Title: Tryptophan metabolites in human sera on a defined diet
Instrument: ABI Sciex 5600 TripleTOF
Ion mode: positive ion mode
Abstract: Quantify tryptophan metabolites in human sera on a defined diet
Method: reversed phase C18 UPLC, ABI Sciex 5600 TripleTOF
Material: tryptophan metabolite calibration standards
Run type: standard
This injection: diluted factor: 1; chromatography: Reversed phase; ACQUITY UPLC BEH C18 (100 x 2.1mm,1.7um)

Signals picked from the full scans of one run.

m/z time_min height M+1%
375.297 15.18 2.7e2 -
84.003 15.18 2.6e2 -
367.345 15.18 2.6e2 -
98.969 15.22 8.6e2 -
283.296 15.22 6.5e2 18
114.101 15.22 5.2e2 -
265.283 15.22 4.2e2 -
100.965 15.22 3.8e2 -
311.216 15.22 3.1e2 -
136.075 15.22 2.7e2 -
52.021 15.26 7.2e2 -
313.182 15.26 3.5e2 -
281.281 15.30 2.9e2 -
315.213 15.41 4.1e3 29
117.080 15.41 1.0e3 -
337.199 15.41 7.6e2 -
150.143 15.41 4.8e2 -
126.972 15.41 4.8e2 -
136.125 15.41 4.4e2 -
310.347 15.41 2.9e2 -
91.061 15.41 2.7e2 -
309.241 15.49 1.0e4 -
413.319 15.49 8.1e3 30
122.107 15.49 2.8e3 -
391.333 15.49 2.8e3 32
124.098 15.49 1.2e3 15
250.207 15.49 8.9e2 -
186.078 15.49 8.4e2 -
111.126 15.49 7.9e2 -
199.191 15.49 7.3e2 -
261.168 15.49 7.2e2 -
173.097 15.49 6.9e2 -
305.194 15.49 6.5e2 -
228.222 15.49 5.4e2 -
167.088 15.49 4.4e2 -
436.398 15.49 4.3e2 -
429.295 15.49 4.1e2 -
239.117 15.49 3.7e2 -
143.973 15.49 3.3e2 -
349.227 15.49 3.1e2 -
